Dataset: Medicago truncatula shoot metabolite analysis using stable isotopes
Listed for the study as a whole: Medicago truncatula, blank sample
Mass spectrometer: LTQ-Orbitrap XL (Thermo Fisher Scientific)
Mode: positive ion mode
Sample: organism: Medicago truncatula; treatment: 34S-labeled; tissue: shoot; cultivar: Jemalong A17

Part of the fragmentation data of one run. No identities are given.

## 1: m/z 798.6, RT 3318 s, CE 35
Peak m/z	I [%]
463.4	5
465.4	6
519.5	37
520.5	95
521.4	100
522.2	4
541.4	6
627.6	4
671.4	5
701.4	4
709.4	6
711.8	5
739.2	4
741.6	8
753.7	9
755.7	5
756.7	4
781.5	14

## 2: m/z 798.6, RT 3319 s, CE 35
Peak m/z	I [%]
243.5	1
261.3	3
317.4	1
335.4	18
341.4	19
497.3	1
519.4	50
520.4	13
521.4	3
601.5	24
619.3	100
763.6	3
779.9	2
781.3	3

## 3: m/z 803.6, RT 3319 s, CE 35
Peak m/z	I [%]
519.4	100
520.4	2
525.5	34

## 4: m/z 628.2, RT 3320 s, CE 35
Peak m/z	I [%]
207.2	11
223.2	24
267.1	9
295.2	9
297.1	9
355.2	44
365.4	9
371.2	100
445.1	40
455.3	9
529.6	9
581.5	10
583.7	15
592.6	37
609.0	9
609.7	27
610.6	28
611.3	18

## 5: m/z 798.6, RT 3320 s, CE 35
Peak m/z	I [%]
463.4	4
507.5	5
519.4	33
520.4	92
521.4	100
522.5	4
543.4	7
611.6	3
613.5	3
620.4	5
627.5	4
725.5	3
737.2	4
739.6	10
741.5	5
753.6	5
754.5	4
781.5	22

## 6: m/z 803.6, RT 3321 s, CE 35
Peak m/z	I [%]
519.4	100
520.4	36
525.5	33
526.4	11

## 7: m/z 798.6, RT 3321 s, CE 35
Peak m/z	I [%]
243.3	2
261.3	3
317.3	1
335.3	17
341.5	20
405.4	1
519.4	53
520.4	14
521.4	4
601.6	25
619.3	100
763.2	4
777.5	1
778.6	1
779.6	1
780.8	2

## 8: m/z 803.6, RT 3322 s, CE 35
Peak m/z	I [%]
519.4	100
520.5	1
525.4	33

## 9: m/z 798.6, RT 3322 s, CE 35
Peak m/z	I [%]
347.4	4
439.3	7
463.3	11
519.4	49
520.3	84
521.3	100
522.4	6
543.6	10
620.0	6
627.6	9
679.5	4
699.9	5
711.6	8
739.9	15
741.3	5
753.5	4
780.7	8
781.8	16

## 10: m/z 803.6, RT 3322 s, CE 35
Peak m/z	I [%]
519.4	100
520.4	34
525.4	34
526.5	13

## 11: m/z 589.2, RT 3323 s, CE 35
Peak m/z	I [%]
281.5	2
307.4	1
471.4	1
473.4	3
484.8	2
485.4	5
486.3	3
487.4	2
501.4	2
513.3	7
514.4	2
515.4	1
529.3	100
530.3	41
531.4	4
557.4	2
561.5	3
571.5	3

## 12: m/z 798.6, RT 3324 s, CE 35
Peak m/z	I [%]
243.3	2
261.4	4
317.4	1
335.3	17
341.3	22
497.5	2
519.4	55
520.5	15
521.5	3
601.5	27
619.3	100
761.3	1
763.3	7
778.4	1
779.5	2
780.6	1
781.5	1

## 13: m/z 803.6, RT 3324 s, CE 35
Peak m/z	I [%]
519.4	100
520.5	2
525.4	34
526.5	1

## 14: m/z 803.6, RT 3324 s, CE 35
Peak m/z	I [%]
519.4	100
520.4	36
525.4	35
526.4	13

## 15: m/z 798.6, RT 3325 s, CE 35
Peak m/z	I [%]
519.4	50
520.5	100
521.4	98
522.4	7
577.5	8
609.7	7
612.9	6
620.5	9
627.7	11
656.1	5
739.7	12
741.3	8
742.0	5
757.1	7
763.6	7
779.4	8
781.2	12
781.9	24

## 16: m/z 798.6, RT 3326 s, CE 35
Peak m/z	I [%]
243.2	1
261.2	3
317.4	2
335.4	17
341.3	23
405.3	1
519.4	55
520.4	17
521.5	4
522.5	1
601.6	27
619.3	100
761.5	2
762.6	1
763.4	5
779.3	2
780.7	2
781.5	2

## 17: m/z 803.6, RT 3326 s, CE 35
Peak m/z	I [%]
519.4	100
520.5	2
525.4	37
526.4	1

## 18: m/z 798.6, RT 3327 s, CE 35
Peak m/z	I [%]
337.3	4
519.3	46
520.4	83
521.5	100
522.6	5
533.7	4
543.7	10
558.6	6
605.4	5
669.5	8
699.6	6
711.8	5
739.3	8
740.0	6
741.7	9
754.4	6
781.7	20
782.7	6

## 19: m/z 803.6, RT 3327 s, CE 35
Peak m/z	I [%]
341.3	1
519.4	100
520.5	52
525.5	32
526.6	17
786.3	2

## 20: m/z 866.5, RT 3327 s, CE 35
Peak m/z	I [%]
583.5	24
584.4	15
587.5	33
608.5	15
609.3	25
691.5	13
701.6	19
721.7	18
780.5	100
781.5	88
803.1	11
805.5	16
807.6	17
819.6	20
831.0	14
847.5	15
848.6	32
849.6	14

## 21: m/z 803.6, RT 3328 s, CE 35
Peak m/z	I [%]
335.2	2
519.4	100
520.4	28
521.5	4
525.4	37
526.5	9
527.4	2
620.3	2
621.5	2
622.5	2
629.6	1
739.5	2
741.7	1
783.7	1
785.5	2
786.7	1

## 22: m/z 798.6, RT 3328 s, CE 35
Peak m/z	I [%]
335.3	2
517.3	2
519.4	100
520.4	88
521.5	5
522.5	2
619.4	2
636.6	2
657.2	1
682.5	1
754.0	1
780.0	2
780.8	2
781.7	2

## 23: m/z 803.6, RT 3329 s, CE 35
Peak m/z	I [%]
519.5	100
520.4	56
521.4	1
525.5	37
526.5	18
533.4	2

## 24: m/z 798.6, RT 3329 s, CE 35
Peak m/z	I [%]
339.3	9
463.3	7
465.5	9
475.5	7
507.3	7
516.0	7
519.6	64
520.4	100
521.5	93
543.5	16
627.5	9
667.5	10
739.4	8
740.0	22
741.7	9
754.7	14
781.1	14
781.8	20

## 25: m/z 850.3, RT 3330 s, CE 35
Peak m/z	I [%]
355.1	76
371.1	19
429.1	38
503.1	40
517.4	16
519.3	31
571.6	21
647.6	18
677.5	62
678.7	64
679.8	28
787.8	18
789.5	29
791.5	17
813.7	22
814.7	100
831.6	58
832.6	56

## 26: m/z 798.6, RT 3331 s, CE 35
Peak m/z	I [%]
243.3	1
261.3	3
335.4	17
341.5	22
517.4	1
519.4	74
520.4	22
521.4	7
601.6	27
619.3	100
753.7	2
761.7	1
762.9	1
763.5	4
779.5	3
780.8	3
781.6	2

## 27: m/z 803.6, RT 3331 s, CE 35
Peak m/z	I [%]
519.4	100
520.5	2
525.4	38

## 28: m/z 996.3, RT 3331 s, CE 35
Peak m/z	I [%]
281.3	48
341.1	44
355.2	100
371.0	53
429.1	60
445.1	65
519.1	26
665.5	30
683.7	20
717.3	28
767.4	23
827.7	37
871.1	49
907.8	28
925.5	19
937.9	37
949.9	23
977.6	35

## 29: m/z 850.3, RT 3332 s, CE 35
Peak m/z	I [%]
281.2	50
282.8	21
355.2	100
429.1	22
445.1	54
571.4	31
677.8	48
678.8	28
680.0	23
762.0	25
787.3	26
789.7	24
790.4	31
791.5	21
814.3	98
814.9	85
831.6	39
832.5	36

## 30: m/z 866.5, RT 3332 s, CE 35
Peak m/z	I [%]
583.4	10
586.7	10
587.5	16
603.5	7
607.3	9
639.6	10
702.6	10
704.0	7
761.5	12
765.1	14
780.5	100
781.6	47
795.9	7
820.4	21
821.3	11
842.9	8
847.8	26
848.6	21
